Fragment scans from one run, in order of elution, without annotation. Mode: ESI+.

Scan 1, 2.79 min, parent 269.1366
69.070,"4" | 71.050,"5" | 76.040,"4" | 81.070,"9" | 84.081,"5" |
93.070,"8" | 95.086,"8" | 105.070,"4" | 107.086,"7" | 109.102,"5" |
119.086,"6" | 121.102,"5" | 133.102,"5" | 135.081,"4" | 135.117,"8" |
136.062,"4" | 145.102,"5" | 149.096,"4" | 149.133,"4" | 153.128,"4" |
177.128,"5" | 205.159,"4" | 233.154,"7" | 241.134,"6" | 251.127,"4" |
251.164,"4" | 252.159,"4" | 269.137,"100"

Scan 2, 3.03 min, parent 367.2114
69.070,"14" | 79.054,"14" | 81.070,"29" | 86.097,"20" | 93.070,"26" |
95.086,"21" | 105.070,"16" | 107.086,"24" | 109.065,"22" | 109.101,"21" |
119.086,"22" | 121.102,"22" | 123.081,"16" | 131.086,"16" | 133.102,"19" |
137.097,"24" | 145.102,"21" | 149.096,"22" | 163.112,"17" | 227.107,"33" |
285.058,"23" | 285.185,"22" | 313.181,"15" | 315.196,"21" | 331.191,"34" |
333.207,"14" | 349.201,"22" | 367.210,"100"

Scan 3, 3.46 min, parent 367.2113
67.055,"5" | 69.070,"5" | 81.070,"10" | 93.070,"8" | 95.086,"11" |
105.070,"6" | 107.086,"9" | 109.102,"10" | 119.086,"6" | 121.102,"6" |
133.102,"8" | 145.102,"6" | 147.117,"6" | 151.112,"5" | 159.117,"6" |
267.175,"6" | 269.190,"8" | 285.185,"10" | 287.201,"6" | 303.195,"6" |
315.196,"8" | 331.191,"7" | 332.222,"12" | 333.207,"6" | 349.200,"7" |
350.233,"8" | 351.216,"6" | 367.210,"100"

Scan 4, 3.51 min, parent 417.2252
55.055,"5" | 67.055,"6" | 69.070,"6" | 70.065,"5" | 81.070,"11" |
82.065,"4" | 84.081,"8" | 86.060,"9" | 86.097,"7" | 93.070,"8" |
95.086,"9" | 104.071,"4" | 105.070,"6" | 107.086,"6" | 109.101,"8" |
111.081,"4" | 119.086,"5" | 121.102,"7" | 133.102,"5" | 135.117,"6" |
145.102,"5" | 147.117,"4" | 159.117,"4" | 167.071,"11" | 232.097,"5" |
308.259,"12" | 399.215,"6" | 417.225,"100"

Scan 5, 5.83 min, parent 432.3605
69.070,"3" | 95.086,"3" | 109.102,"2" | 150.068,"28" | 151.076,"85" |
152.079,"8" | 152.084,"6" | 164.084,"3" | 175.076,"3" | 177.091,"3" |
188.108,"3" | 189.092,"3" | 191.107,"29" | 192.111,"4" | 203.119,"3" |
205.123,"2" | 216.139,"10" | 231.149,"7" | 375.207,"4" | 377.223,"3" |
414.350,"100" | 415.353,"34" | 416.356,"4" | 417.254,"9" | 418.258,"3" |
432.360,"5"

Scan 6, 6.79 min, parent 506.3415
57.070,"7" | 155.011,"3" | 251.047,"33" | 252.050,"4" | 307.110,"48" |
308.113,"9" | 363.172,"100" | 364.176,"20" | 419.235,"52" | 420.239,"12" |
475.297,"21" | 476.301,"5"

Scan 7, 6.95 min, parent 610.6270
74.097,"10" | 81.070,"2" | 145.086,"3" | 264.269,"3" | 281.295,"34" |
282.279,"100" | 283.283,"20" | 299.306,"29" | 300.309,"5" | 308.295,"3" |
309.327,"37" | 310.311,"97" | 311.314,"22" | 324.290,"2" | 327.337,"23" |
328.341,"3" | 565.567,"24" | 566.571,"10"

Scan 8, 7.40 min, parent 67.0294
66.034,"15" | 67.029,"100"

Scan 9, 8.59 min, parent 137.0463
56.943,"3" | 56.965,"100" | 57.935,"2" | 70.065,"2" | 72.937,"9" |
74.097,"14" | 80.945,"12" | 84.960,"3" | 90.948,"4" | 93.070,"2" |
94.065,"4" | 95.049,"2" | 95.060,"2" | 97.991,"6" | 98.060,"3" |
98.956,"4" | 98.984,"9" | 110.060,"2" | 111.969,"3" | 113.964,"9" |
115.970,"8" | 116.002,"3" | 116.967,"71" | 116.972,"18" | 117.966,"3" |
121.040,"6" | 122.060,"4" | 131.975,"4"

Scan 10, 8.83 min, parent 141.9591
56.965,"8" | 70.013,"19" | 72.938,"2" | 79.018,"100" | 84.960,"9" |
88.023,"40" | 113.964,"2" | 120.024,"5"

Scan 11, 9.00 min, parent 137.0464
56.943,"3" | 56.965,"100" | 72.937,"9" | 74.097,"12" | 80.945,"9" |
90.948,"3" | 94.065,"3" | 97.992,"7" | 98.060,"3" | 98.956,"3" |
98.984,"9" | 113.964,"8" | 115.970,"5" | 116.002,"3" | 116.966,"55" |
116.972,"11" | 121.040,"4" | 122.060,"3" | 131.975,"4"

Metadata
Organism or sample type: Mus musculus
MS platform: Q-Exactive
Preparation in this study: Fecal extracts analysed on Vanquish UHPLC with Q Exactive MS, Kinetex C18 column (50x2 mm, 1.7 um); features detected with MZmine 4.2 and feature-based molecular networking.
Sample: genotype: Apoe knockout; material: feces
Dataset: ApoEKO IHC mousegut
